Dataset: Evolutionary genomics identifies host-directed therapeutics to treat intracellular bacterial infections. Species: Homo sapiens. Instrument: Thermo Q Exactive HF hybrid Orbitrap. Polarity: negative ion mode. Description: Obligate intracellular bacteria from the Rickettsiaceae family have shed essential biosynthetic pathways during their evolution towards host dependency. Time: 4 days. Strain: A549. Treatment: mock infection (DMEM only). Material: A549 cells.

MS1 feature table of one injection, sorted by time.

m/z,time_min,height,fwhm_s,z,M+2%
671.5216,3.49,1.3e6,3,1,-
574.3491,3.49,1.3e6,3,1,-
379.2521,3.49,1.3e6,3,1,-
311.1685,3.49,1.2e6,5,-,-
325.1841,3.49,1.2e6,4,-,-
789.4726,3.49,9.7e5,3,-,-
481.3306,3.49,8.5e5,3,1,-
776.5096,3.49,8.2e5,5,-,-
512.2447,3.49,4.8e5,3,-,-
242.1760,3.49,4.6e5,3,-,-
287.9942,3.49,4.5e5,3,-,-
753.5247,3.49,4.2e5,2,-,-
606.3245,3.49,3.8e5,3,-,-
381.2418,3.49,3.8e5,1,-,-
353.2002,3.49,3.7e5,4,-,-
439.2831,3.49,3.4e5,3,-,-
515.2585,3.49,3.4e5,4,-,-
672.4168,3.49,3.3e5,3,-,-
297.2797,3.49,3.2e5,4,-,-
582.4016,3.49,3.1e5,3,-,-
443.3380,3.49,2.9e5,5,-,-
457.2288,3.49,2.2e5,4,-,-
265.1480,3.50,1.5e6,4,1,-
359.2957,3.50,1.3e6,3,-,-
301.7946,3.50,1.0e6,3,-,-
383.1894,3.50,9.2e5,3,-,-
329.2697,3.50,7.7e5,3,-,-
433.3354,3.50,6.8e5,6,-,-
309.1731,3.50,6.4e5,3,-,-
221.1543,3.50,6.1e5,3,-,-
310.2024,3.50,4.8e5,3,-,-
292.1920,3.50,4.8e5,3,-,-
297.1528,3.50,4.5e5,3,-,-
507.3744,3.50,4.5e5,4,-,-
352.2127,3.50,4.1e5,4,-,-
281.9331,3.50,3.8e5,3,-,-
934.5402,3.50,3.6e5,4,-,-
786.4939,3.50,3.5e5,6,-,-
425.2754,3.50,3.3e5,3,-,-
338.1971,3.50,3.2e5,4,-,-
657.5070,3.50,3.1e5,3,-,-
559.3079,3.50,2.8e5,4,-,-
236.1050,3.51,8.0e5,3,-,-
339.1997,3.51,8.0e5,3,-,-
450.3149,3.51,7.8e5,4,-,-
298.1298,3.51,6.6e5,4,-,-
826.5257,3.51,5.9e5,3,-,-
383.3167,3.51,5.9e5,4,-,-
561.3038,3.51,5.5e5,5,-,-
998.1681,3.51,4.7e5,2,-,-
226.0539,3.51,4.6e5,114,-,-
416.3098,3.51,4.4e5,4,-,-
271.2277,3.51,4.2e5,4,-,-
570.3470,3.51,4.1e5,3,-,-
544.2805,3.51,3.4e5,4,-,-
311.1859,3.51,2.9e5,3,-,-
441.3374,3.52,8.4e5,2,-,-
839.4883,3.52,3.8e5,4,1,-
369.3374,3.52,4.2e5,7,-,-
774.2772,3.52,3.5e5,1,-,-
518.3620,3.53,4.7e5,3,-,-
903.5616,3.54,9.7e5,4,1,-
490.3573,3.55,2.6e5,2,-,-
436.3800,3.55,1.9e5,2,-,-
540.3180,3.55,4.1e5,2,-,-
476.3416,3.55,2.7e5,2,-,-
393.2954,3.55,2.0e5,14,-,-
802.5256,3.56,4.3e5,6,1,-
473.2854,3.56,2.8e5,4,-,-
935.5516,3.56,2.5e5,4,1,-
661.4407,3.57,2.2e5,3,1,-
494.3312,3.57,2.0e5,4,1,-
641.5553,3.57,4.7e5,3,1,-
762.5087,3.57,2.9e5,3,1,-
789.4730,3.58,1.6e6,3,1,14
405.2679,3.58,3.2e5,5,1,-
790.5621,3.59,3.5e5,4,1,-
715.4561,3.60,5.0e5,6,1,-
347.2957,3.60,2.3e5,3,-,-
803.4745,3.60,2.0e5,5,-,-
460.3472,3.60,2.0e5,2,-,-
554.3336,3.60,1.9e5,2,-,-
842.5937,3.61,3.2e5,2,1,-
814.5253,3.61,2.5e5,9,1,-
792.5774,3.62,1.1e6,3,1,13
778.5612,3.62,7.3e5,3,1,20
903.5604,3.62,6.7e5,4,1,20
901.5469,3.63,9.6e5,7,1,-
1326.7544,3.63,3.4e5,3,1,37
815.4888,3.63,1.3e6,3,1,12
477.3794,3.63,1.9e5,2,-,-
385.3112,3.65,1.6e6,3,1,-
927.5382,3.65,1.2e6,4,1,20
691.4565,3.65,1.2e6,5,1,-
463.2654,3.65,5.7e5,4,2,-
1012.1830,3.65,5.6e5,3,-,-
757.2799,3.65,5.5e5,3,1,-
694.2837,3.65,4.7e5,3,-,-
1029.5094,3.65,3.5e5,4,1,-
963.4794,3.65,2.0e5,4,-,-
774.2771,3.65,8.0e5,3,1,-
933.4914,3.65,5.7e5,3,1,-
950.4785,3.65,4.4e5,4,1,-
420.3232,3.65,2.0e5,5,-,-
738.5096,3.66,1.1e6,3,1,-
608.3941,3.66,8.7e5,4,1,-
1123.6755,3.66,6.7e5,3,1,21
344.1355,3.66,3.6e5,4,-,-
923.4633,3.66,2.2e5,3,-,-
688.4931,3.66,2.1e5,5,-,-
391.2736,3.66,1.9e5,3,-,-
500.3781,3.67,1.7e6,3,1,-
389.3063,3.67,3.7e5,3,-,-
771.5031,3.67,2.4e5,4,-,-
714.4728,3.67,2.3e5,4,-,-
1015.4948,3.67,2.1e5,4,1,-
812.5098,3.68,2.0e5,14,-,-
598.4808,3.69,3.1e5,3,-,-
859.4758,3.69,2.7e5,5,-,-
552.1843,3.70,1.0e6,3,1,-
297.2798,3.70,6.6e5,5,1,-
301.7883,3.70,4.1e5,6,-,-
1352.7693,3.70,3.8e5,3,1,41
664.4570,3.70,3.3e5,3,-,-
772.5153,3.71,3.9e5,4,1,-
853.5016,3.71,1.9e5,4,-,-
741.4723,3.71,9.3e5,7,1,-
917.5407,3.71,2.0e5,7,-,-
689.2165,3.72,3.5e5,2,-,-
802.3086,3.72,2.7e5,2,-,-
955.4944,3.72,2.2e5,5,-,-
876.4651,3.72,2.1e5,5,-,-
673.2216,3.72,2.1e5,2,-,-
903.5616,3.73,1.2e6,4,1,24
792.5379,3.73,3.3e5,6,-,-
873.4912,3.73,6.5e5,5,1,-
1149.6904,3.74,6.7e5,3,1,25
690.4729,3.74,3.5e5,3,-,-
676.4567,3.74,2.0e5,3,-,-
701.2538,3.74,1.9e5,2,-,-
828.5409,3.74,1.9e5,4,1,-
638.4411,3.75,2.3e5,3,-,-
423.3273,3.75,1.8e5,2,-,-
424.3798,3.76,2.8e5,3,-,-
506.3607,3.76,5.5e5,3,-,-
798.5302,3.76,2.8e5,5,1,-
799.4760,3.76,2.0e5,8,-,-
401.3270,3.78,3.0e5,3,-,-
806.5929,3.78,2.8e5,4,1,-
639.5213,3.78,1.9e5,25,-,-
664.4572,3.79,9.3e5,4,1,-
650.4413,3.79,6.2e5,4,1,-
806.5532,3.79,5.4e5,4,1,-
818.5939,3.79,3.2e5,4,1,-
507.3793,3.79,2.4e5,2,-,-
902.4801,3.79,2.3e5,4,1,-
981.5104,3.79,2.1e5,7,1,-
923.5073,3.79,2.4e5,3,1,-
446.3491,3.79,2.4e5,7,-,-
673.4819,3.79,2.0e5,28,-,-
297.2797,3.80,1.3e6,3,1,-
885.4909,3.80,2.7e5,4,1,-
826.5257,3.80,2.6e5,5,1,-
615.4038,3.80,2.5e5,9,1,-
233.1543,3.80,2.3e5,27,-,-
726.3102,3.80,2.2e5,2,-,-
729.2848,3.81,4.8e5,3,1,-
1026.1993,3.81,4.1e5,3,1,-
712.2947,3.81,1.9e5,3,-,-
879.5052,3.82,2.3e5,7,-,-
779.4721,3.82,1.2e6,4,1,11
618.2714,3.82,6.6e5,3,1,-
899.5063,3.83,1.2e6,6,1,-
325.3113,3.83,3.3e5,7,-,-
764.5244,3.83,2.8e5,3,1,-
698.4778,3.83,2.7e5,3,-,-
780.5197,3.84,1.9e5,2,-,-
1340.7691,3.84,1.8e5,3,1,-
705.5203,3.84,8.4e5,3,1,-
690.4728,3.84,5.9e5,4,1,-
691.5048,3.84,5.0e5,3,1,-
676.4569,3.84,4.3e5,4,1,-
745.2800,3.84,4.1e5,3,1,-
825.4912,3.84,3.7e5,6,-,-
771.2955,3.85,6.4e5,3,1,-
708.3000,3.85,5.2e5,3,1,-
803.5293,3.85,2.4e5,5,-,-
301.7879,3.85,2.0e5,2,-,-
593.4068,3.86,1.7e6,3,1,10
610.3970,3.86,1.3e6,3,1,10
583.3779,3.86,1.2e6,3,1,29
829.4907,3.86,5.7e5,6,1,-
495.4424,3.86,2.6e5,4,-,-
590.4075,3.87,7.0e5,3,1,-
323.2956,3.87,5.4e5,4,1,-
887.4935,3.87,3.1e5,4,1,-
717.2489,3.87,2.6e5,2,1,-
409.3688,3.87,2.5e5,11,-,-
905.5746,3.87,1.9e5,6,1,-
1137.6915,3.87,3.5e5,3,1,-
